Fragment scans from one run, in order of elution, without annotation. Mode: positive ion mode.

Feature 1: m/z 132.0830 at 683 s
m/z, RelativeIntensity
77.0418, 78
79.0550, 76
89.0421, 381
90.0489, 260
91.0507, 81
103.0577, 121
105.0694, 235
115.0603, 65
117.0601, 1000
117.1130, 25
118.0645, 53
124.9652, 31
130.0691, 126
132.0839, 42

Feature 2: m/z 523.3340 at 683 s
m/z, RelativeIntensity
81.0744, 112
95.0877, 242
97.1044, 109
107.0893, 76
109.1043, 161
116.0548, 130
121.1026, 122
135.1203, 164
159.0687, 225
174.1319, 155
175.1339, 199
181.0488, 136
210.9524, 103
244.0545, 81
365.2720, 146
375.1440, 159
381.3036, 673
382.3092, 88
403.2892, 172
463.3059, 1000
464.3140, 352
523.3290, 292

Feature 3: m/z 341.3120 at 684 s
m/z, RelativeIntensity
67.0556, 214
69.0718, 438
71.0894, 256
72.0922, 201
81.0726, 724
85.1045, 344
89.0625, 132
91.0597, 126
95.0874, 1000
96.0933, 143
107.0871, 156
109.1056, 357
123.1164, 126
131.0708, 199
158.1003, 205
167.0819, 380
172.1101, 165
182.1010, 203
220.0997, 177
299.1635, 184
316.1559, 160
339.1884, 219

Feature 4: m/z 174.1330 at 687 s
m/z, RelativeIntensity
77.0407, 84
89.0411, 32
91.0566, 337
92.0596, 38
103.0566, 79
106.0679, 82
115.0573, 144
117.0611, 458
118.0677, 244
127.0572, 90
128.0570, 69
130.0681, 527
131.0734, 114
132.0833, 148
141.0738, 40
142.0712, 42
143.0764, 202
144.0838, 1000
145.0883, 152
157.0925, 35
158.1001, 415
159.1047, 104

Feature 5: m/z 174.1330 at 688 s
m/z, RelativeIntensity
77.0411, 133
89.0413, 50
91.0568, 373
103.0563, 56
106.0682, 93
115.0566, 154
116.0562, 44
117.0611, 565
118.0669, 256
119.0737, 40
127.0562, 102
128.0602, 82
130.0681, 566
131.0742, 131
132.0833, 226
142.0766, 54
143.0775, 233
144.0835, 1000
145.0879, 151
158.0998, 414
159.1042, 99
174.1294, 33

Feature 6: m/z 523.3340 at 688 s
m/z, RelativeIntensity
91.0570, 1000
92.0597, 65
95.0881, 120
107.0892, 59
131.0876, 70
159.0683, 113
174.1301, 101
175.1363, 81
185.1561, 306
199.1356, 100
244.0485, 198
245.0625, 88
246.0456, 92
265.2581, 80
295.1503, 56
365.2742, 111
375.1516, 73
381.2996, 200
403.2823, 62
463.3068, 448
464.3174, 94
523.3340, 108

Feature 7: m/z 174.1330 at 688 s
m/z, RelativeIntensity
77.0408, 96
89.0410, 51
91.0574, 379
92.0588, 37
103.0572, 69
106.0681, 73
115.0567, 171
116.0597, 39
117.0601, 469
118.0677, 223
127.0580, 112
128.0576, 85
130.0678, 512
131.0742, 134
132.0839, 187
143.0760, 233
144.0844, 1000
145.0893, 190
157.0947, 37
158.1001, 419
159.1068, 85
174.1303, 59

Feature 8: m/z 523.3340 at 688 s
m/z, RelativeIntensity
83.0887, 67
91.0559, 1000
92.0594, 47
95.0885, 72
97.0701, 60
131.0886, 46
173.1091, 45
174.1318, 120
185.1578, 232
194.0582, 50
202.0026, 63
204.0004, 46
207.0887, 51
208.0845, 47
242.0526, 68
244.0503, 293
246.0447, 68
365.2743, 76
381.3018, 45
403.2826, 59
463.3083, 289
464.3154, 91

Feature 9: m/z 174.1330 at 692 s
m/z, RelativeIntensity
77.0428, 113
79.0551, 45
89.0417, 99
90.0462, 72
91.0575, 275
103.0574, 64
105.0727, 55
106.0676, 111
115.0570, 125
117.0614, 441
118.0673, 274
127.0565, 136
128.0613, 74
130.0685, 500
131.0668, 44
132.0838, 174
142.0704, 45
143.0762, 231
144.0837, 1000
145.0891, 124
158.0990, 319
159.1041, 128

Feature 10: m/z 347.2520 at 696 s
m/z, RelativeIntensity
91.0548, 47
117.0587, 45
118.0670, 74
130.0680, 24
132.0836, 273
144.0840, 111
145.0913, 60
158.0998, 118
159.1070, 94
174.1313, 1000
175.1342, 82
317.2072, 59
347.2523, 57

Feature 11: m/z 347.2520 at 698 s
m/z, RelativeIntensity
91.0567, 337
92.0605, 33
117.0614, 34
118.0669, 81
130.0685, 43
131.0753, 28
132.0834, 287
134.0971, 26
144.0841, 154
145.0912, 66
146.0994, 28
158.0993, 131
159.1059, 75
172.1162, 21
174.1312, 1000
175.1339, 115
317.2061, 63
347.2532, 57

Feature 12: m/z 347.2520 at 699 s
m/z, RelativeIntensity
91.0572, 418
92.0604, 22
117.0597, 42
118.0682, 78
131.0765, 25
132.0838, 267
133.0871, 21
134.0981, 21
144.0832, 129
145.0914, 47
158.0986, 103
159.1062, 75
174.1312, 1000
175.1340, 105
317.2086, 62
347.2546, 64

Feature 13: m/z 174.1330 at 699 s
m/z, RelativeIntensity
89.0394, 48
91.0570, 250
92.0595, 46
103.0558, 76
106.0686, 118
115.0575, 171
116.0603, 58
117.0609, 471
118.0680, 260
123.0624, 43
127.0561, 83
128.0626, 54
130.0684, 551
131.0747, 144
132.0842, 153
142.0677, 42
143.0762, 332
144.0842, 1000
145.0910, 145
157.0899, 51
158.0993, 451
159.1035, 88

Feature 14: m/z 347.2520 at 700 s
m/z, RelativeIntensity
91.0569, 363
92.0600, 36
117.0604, 31
118.0682, 97
130.0664, 35
131.0754, 33
132.0842, 229
133.0858, 26
134.0998, 36
144.0833, 149
145.0911, 82
158.1002, 114
159.1069, 97
174.1310, 1000
175.1351, 106
317.2047, 75
331.2223, 20
347.2531, 69

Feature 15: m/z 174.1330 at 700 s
m/z, RelativeIntensity
77.0418, 89
89.0412, 61
90.0485, 43
91.0567, 503
103.0569, 83
105.0743, 33
106.0685, 118
115.0568, 228
117.0608, 423
118.0661, 245
127.0560, 115
130.0687, 436
131.0746, 112
132.0836, 145
141.0714, 47
143.0769, 211
144.0835, 1000
145.0887, 210
146.0992, 45
158.0989, 370
159.1037, 93
174.1297, 32

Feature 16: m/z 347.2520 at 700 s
m/z, RelativeIntensity
91.0566, 258
92.0585, 24
117.0606, 47
118.0678, 86
130.0671, 31
131.0728, 23
132.0834, 322
144.0830, 162
145.0920, 75
146.0986, 35
158.0989, 127
159.1073, 114
174.1309, 1000
175.1344, 108
317.2008, 69
318.2092, 24
347.2535, 69

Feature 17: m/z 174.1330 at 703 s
m/z, RelativeIntensity
77.0424, 84
89.0398, 46
90.0484, 41
91.0566, 331
103.0593, 58
106.0681, 167
115.0573, 142
116.0605, 69
117.0601, 472
118.0674, 209
127.0561, 64
130.0681, 512
131.0756, 89
132.0835, 139
141.0707, 67
142.0748, 61
143.0752, 207
144.0833, 1000
145.0882, 132
157.0878, 60
158.1006, 365
159.1043, 120

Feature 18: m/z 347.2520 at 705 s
m/z, RelativeIntensity
117.0606, 37
118.0677, 80
130.0682, 24
132.0836, 289
133.0865, 23
134.0977, 51
144.0836, 117
145.0905, 76
146.0977, 25
158.0995, 144
159.1069, 106
174.1311, 1000
175.1347, 105
317.2044, 94
318.2108, 20
331.2197, 24
347.2534, 125

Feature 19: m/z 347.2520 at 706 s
m/z, RelativeIntensity
117.0601, 44
118.0678, 83
130.0680, 23
132.0834, 318
133.0879, 23
134.0998, 36
144.0835, 123
145.0912, 77
146.0986, 25
158.0995, 145
159.1073, 110
174.1311, 1000
175.1345, 117
317.2044, 106
331.2200, 31
332.2277, 20
347.2520, 116

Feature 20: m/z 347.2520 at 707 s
m/z, RelativeIntensity
117.0598, 41
118.0683, 70
130.0685, 22
131.0743, 22
132.0836, 277
134.1000, 29
144.0838, 94
145.0909, 64
146.0978, 23
158.0992, 140
159.1071, 76
174.1310, 1000
175.1343, 113
317.2068, 107
331.2199, 37
347.2527, 104

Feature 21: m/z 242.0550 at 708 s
m/z, RelativeIntensity
115.0590, 114
130.0697, 124
144.9633, 135
151.0227, 482
156.0838, 362
157.0904, 1000
158.0921, 119
164.0281, 452
165.0377, 502
167.0367, 114
171.1059, 184
172.1142, 523
177.0401, 121
178.0448, 152
185.9894, 173
192.0608, 597
197.9872, 135
206.0756, 112
212.0064, 528
214.0033, 336
226.0224, 380
228.0202, 110

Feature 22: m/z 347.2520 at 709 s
m/z, RelativeIntensity
117.0600, 49
118.0677, 61
130.0664, 28
132.0834, 278
134.0971, 36
144.0838, 130
145.0912, 59
158.0982, 97
159.1085, 99
174.1313, 1000
175.1350, 105
317.2043, 109
331.2148, 30
332.2241, 25
347.2520, 108

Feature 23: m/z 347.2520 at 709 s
m/z, RelativeIntensity
106.0676, 28
117.0603, 54
118.0672, 70
130.0673, 30
131.0778, 21
132.0834, 276
133.0895, 23
134.0986, 31
144.0838, 82
145.0907, 54
158.0994, 110
159.1068, 98
174.1309, 1000
175.1349, 88
317.2070, 83
318.2113, 32
331.2231, 34
347.2522, 75

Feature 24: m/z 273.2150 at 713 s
m/z, RelativeIntensity
71.0879, 55
76.9917, 21
105.0247, 1000
106.0310, 27
107.0223, 209
144.0843, 37
157.0934, 42
158.1012, 37
168.0880, 28
169.0861, 28
170.1012, 25
171.1029, 23
174.1316, 29
188.0328, 29
210.9998, 21
224.0043, 40
226.0032, 21
233.1108, 28
238.0228, 198
239.0280, 189
240.0194, 126
241.0250, 139

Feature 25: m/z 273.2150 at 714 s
m/z, RelativeIntensity
69.0445, 30
104.0125, 28
105.0240, 1000
106.0257, 67
107.0218, 264
117.0592, 28
145.0887, 22
158.0995, 46
167.0726, 50
170.1003, 44
174.1183, 36
184.1155, 33
200.1459, 43
202.0455, 34
210.9955, 30
224.0038, 52
233.1201, 30
238.0236, 229
239.0303, 266
240.0243, 130
241.0229, 37
242.0336, 29

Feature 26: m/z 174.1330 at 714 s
m/z, RelativeIntensity
77.0406, 67
89.0398, 56
91.0573, 302
103.0565, 82
106.0678, 96
115.0573, 189
116.0620, 35
117.0612, 450
118.0675, 145
127.0568, 114
128.0554, 69
130.0678, 562
131.0745, 112
132.0832, 172
141.0734, 40
142.0747, 47
143.0763, 203
144.0839, 1000
145.0912, 174
157.0917, 49
158.0990, 354
159.1047, 130

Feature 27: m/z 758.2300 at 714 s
m/z, RelativeIntensity
73.0491, 60
147.0684, 288
149.0480, 186
207.0368, 132
209.0148, 28
221.0878, 263
222.0898, 44
265.0252, 35
267.0027, 85
268.9853, 31
281.0554, 1000
282.0555, 175
283.0510, 66
299.0673, 32
324.9905, 59
326.9700, 191
327.9696, 43
341.0229, 438
342.0239, 84
343.0195, 33
355.0733, 67
415.0410, 63

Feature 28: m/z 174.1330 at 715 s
m/z, RelativeIntensity
77.0406, 94
89.0421, 58
90.0496, 48
91.0572, 390
92.0577, 38
103.0571, 85
106.0678, 144
115.0564, 193
117.0609, 492
118.0663, 229
127.0576, 116
130.0684, 662
131.0749, 131
132.0839, 236
141.0720, 46
142.0744, 79
143.0772, 234
144.0835, 1000
145.0872, 125
157.0890, 52
158.0997, 394
159.1068, 111

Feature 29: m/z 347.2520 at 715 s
m/z, RelativeIntensity
117.0597, 40
118.0677, 83
130.0661, 26
132.0838, 302
134.0991, 46
144.0831, 108
145.0903, 74
146.0967, 25
158.1004, 141
159.1073, 108
174.1311, 1000
175.1344, 97
317.2055, 112
318.2068, 27
331.2224, 25
347.2520, 135

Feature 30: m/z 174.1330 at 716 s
m/z, RelativeIntensity
77.0412, 81
89.0408, 50
90.0486, 35
91.0565, 341
103.0569, 50
106.0682, 95
115.0565, 165
117.0611, 461
118.0670, 203
127.0566, 91
128.0566, 58
130.0681, 509
131.0738, 111
132.0834, 165
133.0883, 32
141.0696, 37
143.0767, 191
144.0837, 1000
145.0880, 163
158.0994, 403
159.1066, 74
174.1332, 28

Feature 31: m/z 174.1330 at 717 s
m/z, RelativeIntensity
77.0416, 73
89.0412, 39
90.0486, 41
91.0569, 375
103.0569, 73
106.0684, 121
115.0558, 162
116.0630, 31
117.0615, 506
118.0680, 226
127.0571, 102
128.0563, 71
130.0685, 493
131.0744, 108
132.0829, 198
143.0764, 196
144.0838, 1000
145.0883, 134
157.0920, 26
158.0995, 380
159.1055, 110
174.1299, 34

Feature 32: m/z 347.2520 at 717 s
m/z, RelativeIntensity
117.0599, 51
118.0683, 53
130.0688, 29
132.0837, 316
133.0860, 23
134.0993, 29
144.0837, 160
145.0908, 83
146.0979, 26
158.0991, 168
159.1060, 111
174.1305, 1000
175.1338, 118
317.2029, 111
318.2062, 23
331.2194, 35
347.2507, 142

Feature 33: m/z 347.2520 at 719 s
m/z, RelativeIntensity
117.0607, 42
118.0672, 85
130.0680, 34
132.0834, 275
133.0871, 25
134.1008, 36
144.0830, 119
145.0918, 84
146.1000, 21
158.0998, 151
159.1067, 93
174.1310, 1000
175.1351, 94
317.2041, 71
331.2184, 22
332.2261, 21
347.2514, 104

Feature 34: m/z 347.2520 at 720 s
m/z, RelativeIntensity
106.0659, 20
117.0600, 30
118.0689, 84
130.0666, 36
131.0762, 29
132.0839, 253
133.0876, 21
134.0995, 53
144.0839, 121
145.0910, 76
146.0982, 36
158.0996, 124
159.1059, 88
174.1314, 1000
175.1345, 74
219.0928, 22
317.2048, 76
331.2215, 36
347.2546, 63

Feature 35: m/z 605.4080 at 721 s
m/z, RelativeIntensity
172.0870, 17
361.2018, 12
403.2501, 100
404.2494, 14
419.2449, 40
461.2929, 348
462.2949, 81
463.2961, 10
605.4088, 1000

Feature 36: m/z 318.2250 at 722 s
m/z, RelativeIntensity
155.0880, 82
169.1036, 90
170.1104, 100
204.0844, 80
218.0988, 111
220.1150, 198
221.1217, 86
226.1679, 83
232.1154, 235
233.1214, 111
234.1304, 300
246.1296, 135
247.1373, 220
248.1453, 219
260.1467, 211
262.1622, 1000
263.1656, 228
275.1695, 109
288.1778, 233
302.1933, 357
303.1972, 85
318.2246, 473

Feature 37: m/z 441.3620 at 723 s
m/z, RelativeIntensity
79.0569, 7
88.0781, 19
95.0897, 11
106.0856, 9
109.0985, 6
139.0768, 7
149.1381, 6
174.1303, 13
199.1638, 17
216.1311, 7
226.2231, 12
227.1968, 11
238.0205, 6
239.0303, 27
239.9096, 6
241.0260, 21
242.2190, 35
243.3012, 6
270.2459, 105
271.2535, 13
363.2285, 6
441.3606, 1000

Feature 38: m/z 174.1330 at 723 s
m/z, RelativeIntensity
77.0428, 57
89.0422, 64
91.0562, 451
103.0579, 48
106.0682, 148
115.0568, 177
116.0628, 77
117.0602, 557
118.0677, 243
127.0580, 76
128.0580, 66
130.0676, 639
131.0744, 105
132.0835, 202
142.0749, 68
143.0759, 288
144.0838, 1000
145.0887, 206
157.0934, 42
158.0994, 503
159.1059, 129
174.1314, 48

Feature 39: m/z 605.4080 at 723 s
m/z, RelativeIntensity
172.0891, 17
174.1329, 9
361.2010, 10
403.2498, 111
404.2559, 18
419.2417, 25
461.2923, 324
462.2946, 65
463.2994, 11
502.2363, 9
558.2996, 21
559.3015, 8
605.4086, 1000

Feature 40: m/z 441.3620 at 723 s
m/z, RelativeIntensity
81.0732, 14
83.0845, 7
88.0798, 12
106.0890, 10
109.1041, 15
121.1055, 8
139.0762, 10
151.0821, 13
167.9925, 9
174.1318, 27
198.1892, 9
199.1667, 13
199.1834, 7
214.1656, 9
226.2207, 23
227.2078, 7
239.0330, 35
241.0232, 10
242.2156, 72
270.2473, 112
271.2459, 33
441.3595, 1000

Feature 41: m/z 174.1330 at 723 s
m/z, RelativeIntensity
77.0413, 78
89.0425, 42
90.0484, 43
91.0569, 260
103.0565, 66
105.0747, 41
106.0675, 113
115.0571, 168
116.0599, 32
117.0614, 433
118.0685, 174
127.0569, 113
128.0581, 58
130.0676, 510
131.0730, 104
132.0832, 193
143.0763, 189
144.0834, 1000
145.0882, 149
157.0921, 35
158.1002, 402
159.1061, 88

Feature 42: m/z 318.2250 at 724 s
m/z, RelativeIntensity
155.0876, 85
169.1042, 78
170.1115, 106
218.1004, 100
219.1053, 78
220.1150, 211
232.1147, 215
233.1239, 101
234.1302, 207
246.1324, 100
247.1360, 186
248.1470, 179
249.1544, 81
260.1462, 166
261.1520, 87
262.1629, 1000
263.1670, 240
274.1662, 75
275.1700, 129
288.1781, 171
302.1950, 286
318.2248, 526

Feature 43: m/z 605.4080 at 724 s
m/z, RelativeIntensity
172.0898, 17
174.1305, 14
361.1991, 9
371.2507, 8
403.2503, 98
404.2532, 16
409.0836, 13
419.2454, 31
461.2922, 337
462.2956, 73
502.2354, 27
558.3003, 71
559.2990, 17
576.3046, 11
605.4088, 1000

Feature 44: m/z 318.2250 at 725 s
m/z, RelativeIntensity
155.0884, 106
169.1066, 85
204.0826, 95
218.0987, 91
219.1065, 95
220.1171, 154
232.1154, 121
233.1242, 99
234.1310, 232
246.1282, 123
247.1393, 228
248.1474, 181
260.1457, 174
261.1552, 95
262.1624, 1000
263.1671, 197
274.1628, 99
275.1717, 169
276.1722, 79
288.1757, 218
302.1943, 236
318.2274, 479

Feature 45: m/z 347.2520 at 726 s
m/z, RelativeIntensity
117.0596, 35
118.0672, 87
130.0673, 28
132.0835, 337
133.0876, 20
134.0994, 54
144.0837, 137
145.0907, 72
146.0984, 27
158.0993, 133
159.1069, 105
174.1311, 1000
175.1347, 126
317.2046, 49
347.2502, 32

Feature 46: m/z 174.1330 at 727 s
m/z, RelativeIntensity
77.0412, 77
89.0408, 58
90.0460, 67
91.0571, 279
103.0567, 55
106.0672, 88
115.0575, 143
117.0604, 384
118.0680, 195
127.0571, 122
128.0550, 57
130.0677, 485
131.0741, 132
132.0833, 157
142.0793, 39
143.0757, 242
144.0840, 1000
145.0875, 144
157.0915, 41
158.0995, 417
159.1054, 144
174.1369, 31

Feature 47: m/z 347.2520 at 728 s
m/z, RelativeIntensity
86.0986, 25
112.0776, 23
117.0607, 37
118.0671, 86
130.0682, 27
132.0835, 259
144.0838, 128
145.0905, 60
146.0980, 36
158.1006, 120
159.1064, 74
174.1311, 1000
175.1357, 111
317.2061, 26
331.2260, 27
347.2509, 37

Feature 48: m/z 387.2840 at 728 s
m/z, RelativeIntensity
157.0898, 69
158.1012, 116
171.1065, 74
174.1327, 128
184.1140, 260
198.1309, 446
199.1390, 1000
200.1412, 96
214.1629, 623
215.1655, 79
315.1927, 48
329.2003, 99
341.2054, 145
342.2109, 249
343.2183, 55
356.2316, 102
357.2360, 878
358.2460, 196
371.2529, 296
372.2578, 167
373.2582, 63
387.2831, 443

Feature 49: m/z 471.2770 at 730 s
m/z, RelativeIntensity
83.0881, 21
97.1045, 22
105.0359, 197
109.1052, 41
116.0556, 29
119.0862, 65
127.1161, 32
135.0821, 26
137.0990, 86
147.0833, 115
149.0992, 90
153.0951, 53
165.0939, 1000
166.0975, 80
172.1184, 43
207.1049, 307
305.1810, 28
327.2615, 24

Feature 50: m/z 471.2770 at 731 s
m/z, RelativeIntensity
77.0403, 26
97.1028, 27
105.0364, 182
105.0733, 20
109.1052, 46
116.0557, 67
119.0852, 43
127.1123, 31
135.0816, 30
137.0861, 30
137.0982, 112
147.0834, 40
149.0990, 37
153.0922, 29
158.1014, 32
159.1111, 23
165.0940, 1000
166.1001, 27
172.1176, 39
174.1331, 26
175.1144, 21
207.1060, 204

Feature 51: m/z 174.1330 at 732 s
m/z, RelativeIntensity
77.0410, 90
89.0411, 45
91.0571, 247
103.0571, 56
106.0690, 116
115.0565, 159
116.0497, 31
117.0605, 398
118.0673, 227
127.0571, 94
128.0506, 42
128.0645, 40
130.0680, 472
131.0748, 93
132.0836, 162
142.0721, 38
143.0751, 194
144.0838, 1000
145.0899, 116
158.1002, 375
159.1051, 69
174.1313, 28

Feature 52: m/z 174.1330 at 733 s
m/z, RelativeIntensity
77.0410, 78
89.0414, 33
90.0485, 30
91.0569, 284
103.0561, 61
106.0675, 86
115.0571, 154
116.0596, 33
117.0606, 396
118.0679, 153
127.0574, 86
128.0581, 54
130.0679, 522
131.0742, 79
132.0832, 157
142.0703, 30
143.0757, 221
144.0835, 1000
145.0882, 135
158.0993, 412
159.1050, 65
174.1318, 27

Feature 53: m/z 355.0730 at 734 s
m/z, RelativeIntensity
73.0499, 604
158.0983, 90
171.1060, 268
184.1148, 221
222.9395, 97
250.9710, 872
251.9711, 181
252.9489, 385
253.9591, 80
254.9281, 98
267.0033, 729
268.0050, 125
268.9855, 205
270.9785, 85
300.1739, 110
326.1920, 197
327.1840, 88
328.2103, 1000
339.1889, 127
340.2023, 106
342.2216, 438
343.2285, 102

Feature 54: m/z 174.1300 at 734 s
m/z, RelativeIntensity
77.0419, 98
89.0415, 35
91.0569, 301
103.0566, 56
106.0680, 108
115.0571, 170
116.0599, 37
117.0611, 438
118.0672, 213
127.0572, 84
128.0556, 63
130.0683, 545
131.0734, 103
132.0837, 191
142.0741, 40
143.0755, 224
144.0836, 1000
145.0886, 162
157.0932, 29
158.0993, 434
159.1062, 94
174.1311, 48

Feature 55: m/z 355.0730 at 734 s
m/z, RelativeIntensity
73.0494, 427
158.0959, 135
171.1038, 79
200.1460, 63
206.9913, 89
222.9416, 100
250.9742, 436
251.9711, 91
252.9521, 417
267.0032, 505
268.9841, 93
269.9845, 58
285.0161, 83
300.1709, 75
312.1813, 61
326.1878, 268
328.2104, 1000
339.1871, 118
340.2077, 65
341.2044, 143
342.2234, 270
343.2259, 96

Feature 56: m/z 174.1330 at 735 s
m/z, RelativeIntensity
77.0409, 91
89.0419, 44
91.0571, 290
103.0570, 61
106.0680, 88
115.0571, 141
116.0615, 35
117.0612, 448
118.0677, 192
127.0568, 107
128.0549, 65
130.0682, 562
131.0744, 125
132.0839, 180
142.0695, 27
143.0754, 210
144.0839, 1000
145.0895, 162
146.0959, 33
158.0996, 438
159.1060, 81
174.1327, 29

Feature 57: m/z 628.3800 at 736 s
m/z, RelativeIntensity
134.0629, 292
136.0421, 568
137.0449, 35
207.0353, 25
248.1682, 62
267.0032, 46
281.0550, 46
355.0736, 27
404.1284, 1000
405.1312, 257
406.1341, 20
516.2549, 612
517.2581, 218
518.2612, 25
628.3806, 490

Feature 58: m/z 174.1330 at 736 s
m/z, RelativeIntensity
77.0416, 86
89.0422, 38
91.0570, 279
103.0564, 60
106.0681, 119
115.0568, 167
116.0618, 31
117.0607, 456
118.0678, 220
127.0577, 95
128.0584, 64
130.0680, 570
131.0739, 108
132.0824, 174
142.0742, 39
143.0767, 262
144.0839, 1000
145.0898, 156
157.0905, 31
158.0993, 447
159.1057, 122
174.1310, 46

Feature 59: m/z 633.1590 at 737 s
m/z, RelativeIntensity
81.0733, 5
85.1048, 7
93.0681, 6
132.0869, 5
174.1330, 21
194.1471, 8
200.0651, 6
226.0531, 8
352.3277, 14
353.3271, 10
358.1920, 6
387.2803, 10
388.2723, 5
405.1282, 5
423.1926, 7
487.2938, 6
633.1570, 1000

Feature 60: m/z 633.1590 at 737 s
m/z, RelativeIntensity
137.0426, 8
174.1306, 16
194.1468, 6
209.0300, 8
214.1682, 7
224.0733, 6
229.1592, 7
239.0923, 7
244.0503, 7
258.1209, 10
269.0022, 6
280.7043, 8
325.1801, 7
337.1620, 6
337.2746, 7
352.3235, 28
406.1235, 7
407.1347, 13
407.1892, 6
487.3082, 24
621.7571, 7
633.1562, 1000

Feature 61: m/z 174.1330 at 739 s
m/z, RelativeIntensity
77.0416, 74
89.0411, 27
91.0564, 305
103.0575, 72
106.0679, 93
115.0568, 159
117.0605, 424
118.0674, 198
127.0570, 86
128.0582, 64
130.0682, 539
131.0736, 86
132.0834, 158
141.0713, 31
142.0772, 29
143.0752, 202
144.0838, 1000
145.0891, 141
157.0924, 34
158.0994, 403
159.1059, 81
174.1305, 33

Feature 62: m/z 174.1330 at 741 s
m/z, RelativeIntensity
77.0411, 81
89.0413, 30
90.0479, 32
91.0571, 245
103.0563, 57
106.0683, 104
115.0566, 149
116.0626, 32
117.0612, 370
118.0678, 166
127.0574, 82
128.0572, 66
130.0685, 545
131.0746, 82
132.0843, 158
141.0728, 30
142.0743, 31
143.0761, 166
144.0841, 1000
145.0894, 134
158.0997, 376
159.1057, 85

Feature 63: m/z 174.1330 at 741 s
m/z, RelativeIntensity
77.0415, 89
90.0493, 32
91.0567, 283
103.0553, 45
106.0673, 119
115.0570, 176
116.0619, 37
117.0609, 391
118.0676, 156
127.0572, 92
128.0554, 72
130.0681, 558
131.0741, 138
132.0832, 158
133.0891, 28
141.0733, 33
143.0759, 227
144.0839, 1000
145.0887, 103
158.1003, 413
159.1042, 73
174.1309, 39

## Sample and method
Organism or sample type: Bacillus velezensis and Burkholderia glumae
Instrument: Xevo G2 Q-Tof
Preparation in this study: Extracts from agar cultures analysed by LC-MS on a Xevo G2 Q-Tof, centroid data; three injections per sample.
Setting: co-culture zone, pathogen side
Treatment: co-culture with B. glumae
Dataset: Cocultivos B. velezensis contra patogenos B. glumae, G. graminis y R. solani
